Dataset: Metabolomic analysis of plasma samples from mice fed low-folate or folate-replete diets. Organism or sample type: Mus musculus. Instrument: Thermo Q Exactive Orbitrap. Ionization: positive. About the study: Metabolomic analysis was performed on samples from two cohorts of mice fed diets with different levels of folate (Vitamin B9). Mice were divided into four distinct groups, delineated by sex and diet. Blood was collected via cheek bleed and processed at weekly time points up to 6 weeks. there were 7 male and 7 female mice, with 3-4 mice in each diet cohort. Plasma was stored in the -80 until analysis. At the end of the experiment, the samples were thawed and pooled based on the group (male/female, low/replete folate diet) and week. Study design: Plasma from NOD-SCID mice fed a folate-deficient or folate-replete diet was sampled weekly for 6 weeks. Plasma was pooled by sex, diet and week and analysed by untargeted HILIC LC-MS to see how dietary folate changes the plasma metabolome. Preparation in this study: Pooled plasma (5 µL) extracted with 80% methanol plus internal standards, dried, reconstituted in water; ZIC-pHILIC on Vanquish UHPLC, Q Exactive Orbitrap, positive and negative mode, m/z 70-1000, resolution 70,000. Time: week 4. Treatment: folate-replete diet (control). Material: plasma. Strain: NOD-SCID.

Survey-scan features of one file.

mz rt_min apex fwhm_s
853.494 10.05 5.3e5 12
285.119 10.05 5.2e5 13
750.249 10.05 5.0e5 12
74.096 10.05 2.6e5 28
365.207 10.05 2.2e5 40
152.128 10.05 1.9e5 41
186.124 10.05 1.8e5 32
257.150 10.05 1.8e5 15
968.583 10.07 3.3e5 8
750.394 10.07 3.0e5 8
244.129 10.07 2.3e5 11
219.098 10.07 1.7e5 15
184.058 10.09 4.4e5 9
183.019 10.09 3.1e5 8
781.712 10.09 3.0e5 5
715.854 10.09 2.2e5 8
178.009 10.09 1.8e5 7
218.150 10.09 1.6e5 5
121.045 10.11 2.7e5 7
98.060 10.11 2.7e5 12
263.160 10.11 2.1e5 22
233.915 10.13 1.0e6 73
235.913 10.13 8.9e5 74
92.046 10.13 5.7e5 9
308.091 10.13 5.7e5 73
212.013 10.13 1.9e5 19
165.114 10.15 3.0e5 87
743.589 10.15 2.6e5 11
272.980 10.15 2.5e5 9
803.526 10.15 2.1e5 8
311.094 10.15 1.8e5 20
170.093 10.15 1.7e5 15
109.101 10.15 1.6e5 9
173.021 10.17 9.1e5 11
98.984 10.17 6.1e5 13
744.823 10.17 2.1e5 13
333.140 10.17 2.1e5 8
140.011 10.17 1.5e5 6
195.003 10.19 9.4e5 11
803.231 10.19 4.5e5 8
365.105 10.19 3.3e5 20
216.985 10.19 2.7e5 12
787.712 10.19 2.5e5 11
168.069 10.19 2.5e5 41
781.661 10.19 2.2e5 7
759.637 10.19 1.9e5 12
123.964 10.19 1.9e5 37
176.962 10.19 1.7e5 5
744.584 10.21 4.8e5 17
853.557 10.21 4.2e5 38
803.350 10.21 3.8e5 36
270.101 10.21 3.4e5 9
676.174 10.21 3.3e5 9
758.716 10.21 3.2e5 13
250.998 10.21 2.4e5 8
970.252 10.21 1.7e5 14
164.085 10.21 1.5e5 9
968.472 10.23 2.5e5 7
803.171 10.23 1.8e5 14
853.244 10.24 3.8e5 7
189.114 10.24 2.2e5 41
205.118 10.24 1.7e5 6
131.118 10.24 1.5e5 12
193.134 10.24 1.3e5 9
164.067 10.24 1.2e5 11
212.109 10.24 1.1e5 7
744.631 10.26 4.3e5 15
750.441 10.26 3.1e5 15
260.070 10.26 2.6e5 12
787.662 10.26 2.6e5 9
128.954 10.26 2.5e5 30
744.728 10.26 2.4e5 13
683.675 10.26 2.2e5 21
875.233 10.26 2.1e5 8
172.116 10.26 2.0e5 38
787.863 10.26 1.6e5 7
166.071 10.28 2.5e5 18
74.060 10.28 1.4e5 28
320.083 10.30 2.1e5 6
875.179 10.30 1.9e5 11
314.075 10.32 4.4e5 9
853.308 10.32 3.9e5 11
744.538 10.32 2.9e5 14
750.202 10.32 2.3e5 13
975.964 10.32 2.3e5 13
136.048 10.32 2.2e5 7
175.083 10.32 2.1e5 7
751.495 10.32 2.0e5 11
290.269 10.32 1.5e5 32
196.040 10.34 5.1e5 13
216.014 10.34 4.8e5 11
170.096 10.34 3.5e5 100
150.034 10.34 2.9e5 12
853.621 10.34 2.8e5 20
182.084 10.34 2.7e5 14
233.149 10.34 2.4e5 8
237.996 10.34 1.9e5 5
114.066 10.34 1.7e5 11
627.534 10.34 1.4e5 26
90.091 10.36 6.0e5 27
758.969 10.36 3.1e5 20
327.127 10.36 3.1e5 12
234.025 10.36 2.9e5 11
227.064 10.36 2.7e5 11
290.020 10.36 2.2e5 8
910.397 10.36 2.1e5 17
168.138 10.36 2.0e5 37
105.954 10.36 1.8e5 39
146.027 10.38 8.1e5 13
854.217 10.38 4.4e5 14
683.575 10.38 3.9e5 23
188.055 10.38 2.9e5 9
708.182 10.38 1.7e5 8
170.092 10.38 1.5e5 12
100.076 10.38 1.4e5 21
87.511 10.38 1.2e5 20
104.110 10.40 6.8e5 13
104.103 10.40 4.7e5 12
104.111 10.40 4.1e5 9
228.196 10.40 3.2e5 73
744.488 10.40 2.2e5 11
704.577 10.40 1.8e5 24
400.244 10.40 1.5e5 11
854.092 10.42 5.0e5 27
683.475 10.42 4.1e5 15
235.081 10.42 4.0e5 32
822.802 10.42 3.3e5 25
750.298 10.42 3.1e5 8
162.998 10.42 2.1e5 7
215.094 10.42 1.8e5 39
257.149 10.42 1.7e5 12
176.067 10.44 8.7e5 8
332.156 10.44 7.2e5 11
245.113 10.44 6.1e5 12
683.374 10.44 4.0e5 32
803.173 10.44 2.7e5 11
145.986 10.44 2.7e5 75
676.037 10.44 1.8e5 8
759.193 10.46 8.0e5 31
683.273 10.46 4.4e5 27
759.082 10.46 3.7e5 28
236.073 10.46 2.6e5 31
781.556 10.46 2.4e5 21
758.662 10.46 2.1e5 17
184.980 10.46 1.9e5 8
109.101 10.46 1.7e5 8
759.528 10.48 3.5e5 20
405.199 10.48 1.9e5 28
759.303 10.50 6.2e5 21
759.638 10.50 3.2e5 22
262.151 10.50 2.8e5 8
875.228 10.50 2.1e5 7
744.728 10.50 2.1e5 9
777.758 10.50 1.8e5 18
853.493 10.52 4.9e5 9
123.040 10.52 3.6e5 59
683.676 10.52 1.9e5 7
976.106 10.54 2.6e5 14
853.430 10.56 2.4e5 14
255.064 10.56 2.2e5 7
193.134 10.56 1.6e5 11
875.102 10.56 1.4e5 8
232.140 10.58 5.9e5 12
853.966 10.58 4.8e5 18
309.165 10.58 4.1e5 11
710.693 10.58 1.9e5 7
284.122 10.60 8.2e5 11
314.123 10.60 1.7e5 8
263.013 10.64 6.6e5 13
142.026 10.64 4.2e5 13
832.583 10.64 3.3e5 72
720.721 10.64 3.1e5 15
231.098 10.64 3.1e5 13
778.968 10.66 4.9e5 7
267.020 10.66 3.6e5 11
295.150 10.66 3.1e5 6
164.008 10.66 2.5e5 5
190.993 10.68 5.5e5 6
249.045 10.68 3.2e5 12
298.137 10.70 4.6e5 7
853.840 10.72 3.8e5 37
262.103 10.76 9.2e5 11
755.496 10.76 5.2e5 16
776.820 10.76 3.8e5 7
797.294 10.76 3.0e5 13
219.134 10.76 2.8e5 7
822.189 10.78 4.0e5 7
278.910 10.84 2.5e5 9
755.251 10.86 2.5e5 12
416.860 10.89 7.5e5 12
176.962 10.89 7.2e5 19
336.894 10.89 6.9e5 15
438.842 10.89 5.7e5 12
170.096 10.89 2.5e5 6
873.416 10.91 4.7e5 9
256.928 10.91 4.6e5 22
223.075 10.91 4.0e5 7
847.010 10.91 3.5e5 12
716.800 10.93 3.8e5 15
358.876 10.93 3.8e5 16
